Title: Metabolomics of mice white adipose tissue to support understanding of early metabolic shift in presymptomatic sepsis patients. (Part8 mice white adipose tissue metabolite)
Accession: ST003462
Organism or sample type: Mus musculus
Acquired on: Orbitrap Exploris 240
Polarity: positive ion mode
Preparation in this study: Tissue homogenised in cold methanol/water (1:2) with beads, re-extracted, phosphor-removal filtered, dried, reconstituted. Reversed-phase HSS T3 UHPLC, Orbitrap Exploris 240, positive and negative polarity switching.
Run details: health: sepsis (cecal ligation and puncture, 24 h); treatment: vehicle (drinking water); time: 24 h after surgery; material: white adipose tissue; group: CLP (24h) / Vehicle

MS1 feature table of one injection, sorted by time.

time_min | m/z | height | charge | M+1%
6.18 | 620.807 | 3.6e5 | 2 | 104
6.18 | 726.049 | 2.5e5 | 3 | 100
6.18 | 503.049 | 2.1e5 | - | -
6.18 | 544.788 | 2.1e5 | 2 | 62
6.18 | 502.798 | 2.0e5 | 2 | 75
6.18 | 621.560 | 1.9e5 | - | -
6.18 | 545.039 | 1.8e5 | - | -
6.18 | 715.404 | 1.7e5 | 3 | 164
6.18 | 574.951 | 8.1e4 | - | -
6.18 | 334.479 | 7.2e4 | - | -
6.19 | 209.138 | 4.4e5 | - | -
6.19 | 296.158 | 1.5e5 | - | -
6.19 | 177.076 | 1.1e5 | - | -
6.19 | 159.102 | 8.1e4 | - | -
6.20 | 237.123 | 4.8e5 | - | -
6.20 | 166.086 | 1.1e5 | - | -
6.20 | 274.176 | 1.0e5 | - | -
6.20 | 185.128 | 1.0e5 | - | -
6.20 | 649.681 | 8.5e4 | - | -
6.20 | 289.116 | 6.8e4 | - | -
6.22 | 86.096 | 4.3e5 | - | -
6.22 | 171.115 | 2.7e5 | - | -
6.22 | 305.157 | 1.5e5 | - | -
6.22 | 185.115 | 1.1e5 | - | -
6.22 | 669.374 | 9.9e4 | 3 | 74
6.23 | 135.102 | 5.0e5 | - | -
6.23 | 425.737 | 4.4e5 | 2 | 44
6.23 | 472.240 | 3.7e5 | - | -
6.23 | 73.065 | 3.0e5 | - | -
6.23 | 374.238 | 3.0e5 | - | -
6.23 | 712.748 | 2.2e5 | 3 | 97
6.23 | 316.176 | 2.2e5 | - | -
6.23 | 357.212 | 1.7e5 | - | -
6.23 | 109.101 | 1.6e5 | - | -
6.23 | 607.675 | 1.4e5 | 3 | 103
6.23 | 190.050 | 1.3e5 | - | -
6.23 | 173.081 | 1.1e5 | - | -
6.24 | 549.986 | 7.9e5 | 3 | 86
6.24 | 535.064 | 3.0e5 | - | -
6.24 | 534.813 | 2.8e5 | 2 | 65
6.24 | 432.280 | 1.7e5 | - | -
6.24 | 652.870 | 1.3e5 | - | -
6.24 | 451.267 | 1.1e5 | - | -
6.24 | 461.273 | 8.2e4 | - | -
6.25 | 657.976 | 2.1e5 | - | -
6.25 | 737.844 | 1.6e5 | 2 | 70
6.25 | 818.793 | 1.5e5 | - | -
6.25 | 682.496 | 1.5e5 | 3 | 62
6.25 | 818.594 | 1.3e5 | - | -
6.25 | 818.994 | 1.3e5 | - | -
6.25 | 657.775 | 1.2e5 | - | -
6.25 | 819.194 | 1.2e5 | - | -
6.25 | 822.217 | 1.2e5 | - | -
6.25 | 821.966 | 7.7e4 | 2 | 130
6.26 | 217.155 | 6.5e5 | - | -
6.26 | 372.186 | 3.3e5 | - | -
6.26 | 658.176 | 2.4e5 | - | -
6.26 | 295.129 | 2.2e5 | - | -
6.26 | 277.118 | 2.2e5 | - | -
6.26 | 682.329 | 1.2e5 | 3 | 112
6.26 | 263.141 | 1.0e5 | - | -
6.26 | 314.207 | 9.9e4 | - | -
6.26 | 548.648 | 8.1e4 | - | -
6.27 | 187.144 | 1.8e5 | - | -
6.27 | 844.108 | 1.3e5 | 3 | 98
6.27 | 170.117 | 1.1e5 | - | -
6.27 | 680.330 | 1.1e5 | 2 | 94
6.27 | 777.065 | 9.2e4 | - | -
6.28 | 209.138 | 3.6e5 | - | -
6.28 | 69.070 | 7.6e4 | - | -
6.30 | 281.113 | 1.4e5 | - | -
6.30 | 216.123 | 1.2e5 | - | -
6.30 | 765.147 | 7.3e4 | - | -
6.31 | 690.789 | 4.4e5 | - | -
6.31 | 426.206 | 4.2e5 | 2 | 43
6.31 | 690.589 | 3.7e5 | - | -
6.31 | 690.389 | 2.5e5 | - | -
6.31 | 690.989 | 2.4e5 | - | -
6.31 | 863.234 | 2.2e5 | - | -
6.31 | 330.212 | 2.1e5 | - | -
6.31 | 862.984 | 2.0e5 | 2 | 58
6.31 | 122.096 | 2.0e5 | - | -
6.31 | 575.659 | 1.9e5 | - | -
6.31 | 862.732 | 1.2e5 | - | -
6.31 | 669.880 | 7.9e4 | - | -
6.31 | 575.491 | 7.5e4 | 2 | 103
6.32 | 358.207 | 6.8e5 | - | -
6.32 | 294.861 | 3.6e5 | 3 | 45
6.32 | 949.889 | 2.2e5 | - | -
6.32 | 574.807 | 1.9e5 | - | -
6.32 | 341.181 | 1.7e5 | - | -
6.32 | 490.910 | 1.1e5 | - | -
6.32 | 345.213 | 8.9e4 | - | -
6.32 | 160.097 | 7.9e4 | - | -
6.33 | 792.077 | 6.4e5 | 2 | 49
6.33 | 950.291 | 6.2e5 | - | -
6.33 | 950.492 | 5.4e5 | - | -
6.33 | 950.090 | 5.0e5 | 1 | 23
6.33 | 950.692 | 4.7e5 | - | -
6.33 | 828.089 | 4.5e5 | 3 | 78
